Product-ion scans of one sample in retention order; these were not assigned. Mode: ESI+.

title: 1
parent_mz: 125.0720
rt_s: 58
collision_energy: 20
x: [84.045, 125.071]
h: [0.67, 1.00]

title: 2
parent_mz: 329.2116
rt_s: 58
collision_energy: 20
x: [91.055, 149.024]
h: [1.00, 0.26]

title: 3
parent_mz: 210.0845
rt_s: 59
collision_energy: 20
x: [168.077]
h: [1.00]

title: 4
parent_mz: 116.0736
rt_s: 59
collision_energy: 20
x: [70.065, 72.082]
h: [0.39, 1.00]

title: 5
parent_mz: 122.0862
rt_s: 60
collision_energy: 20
x: [122.097]
h: [1.00]

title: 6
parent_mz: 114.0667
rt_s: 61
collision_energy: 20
x: [70.066, 114.066]
h: [1.00, 0.72]

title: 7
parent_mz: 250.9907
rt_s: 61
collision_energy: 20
x: [196.965, 223.977, 241.988, 250.988]
h: [0.60, 1.00, 0.95, 0.60]

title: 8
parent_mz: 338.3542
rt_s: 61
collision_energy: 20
x: [338.342]
h: [1.00]

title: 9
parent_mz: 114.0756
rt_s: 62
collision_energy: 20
x: [70.065]
h: [1.00]

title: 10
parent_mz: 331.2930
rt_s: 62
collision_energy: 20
x: [91.055, 149.024]
h: [1.00, 0.59]

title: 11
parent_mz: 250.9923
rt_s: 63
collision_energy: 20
x: [196.965, 223.976, 241.987]
h: [0.61, 1.00, 0.68]

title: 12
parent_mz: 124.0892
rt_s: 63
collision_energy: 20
x: [84.045, 122.096]
h: [0.94, 1.00]

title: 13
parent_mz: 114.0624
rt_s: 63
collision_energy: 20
x: [70.066]
h: [1.00]

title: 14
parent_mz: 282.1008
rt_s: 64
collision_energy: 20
x: [73.028, 282.102]
h: [0.47, 1.00]

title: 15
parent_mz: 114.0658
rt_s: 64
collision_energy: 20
x: [70.065, 114.068]
h: [0.95, 1.00]

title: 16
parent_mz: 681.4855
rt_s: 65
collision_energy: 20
x: [607.389, 663.456, 664.457, 665.467]
h: [0.27, 1.00, 0.50, 0.16]

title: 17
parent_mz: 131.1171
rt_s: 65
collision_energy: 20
x: [86.098]
h: [1.00]

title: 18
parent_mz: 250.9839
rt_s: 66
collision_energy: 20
x: [196.965, 223.978, 241.987, 250.985]
h: [0.38, 1.00, 0.91, 0.33]

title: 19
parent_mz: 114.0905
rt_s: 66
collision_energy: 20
x: [70.066]
h: [1.00]

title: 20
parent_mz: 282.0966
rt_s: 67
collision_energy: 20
x: [73.029, 115.039]
h: [1.00, 0.74]

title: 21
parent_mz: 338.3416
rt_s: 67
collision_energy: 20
x: [338.344]
h: [1.00]

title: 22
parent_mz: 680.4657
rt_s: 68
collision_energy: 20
x: [607.395, 663.457, 664.456, 665.460]
h: [0.22, 1.00, 0.59, 0.17]

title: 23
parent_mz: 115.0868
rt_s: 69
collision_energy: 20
x: [70.065, 72.081]
h: [0.93, 1.00]

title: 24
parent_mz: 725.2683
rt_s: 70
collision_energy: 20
x: [363.175, 419.234, 420.237, 475.299, 476.304]
h: [0.23, 0.57, 0.17, 1.00, 0.41]

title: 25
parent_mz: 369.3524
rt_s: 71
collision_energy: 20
x: [369.352]
h: [1.00]

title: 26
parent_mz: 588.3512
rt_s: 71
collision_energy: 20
x: [114.067, 116.070, 118.088]
h: [1.00, 0.16, 0.11]

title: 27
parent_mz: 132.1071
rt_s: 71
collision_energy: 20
x: [86.096]
h: [1.00]

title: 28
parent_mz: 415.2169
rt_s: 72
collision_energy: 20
x: [119.085]
h: [1.00]

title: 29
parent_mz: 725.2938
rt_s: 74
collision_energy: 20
x: [363.173, 419.238, 475.299, 476.306]
h: [0.29, 0.59, 1.00, 0.33]

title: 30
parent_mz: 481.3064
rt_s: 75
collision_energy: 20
x: [369.353, 463.286]
h: [1.00, 0.81]

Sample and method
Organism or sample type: Homo sapiens
MS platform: Bruker Impact II QqTOF
Material: serum
Method: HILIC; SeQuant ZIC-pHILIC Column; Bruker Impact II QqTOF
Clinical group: compensated NAFLD-related cirrhosis
This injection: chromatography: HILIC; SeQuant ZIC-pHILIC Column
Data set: Cirrhosis-related metabolomics study
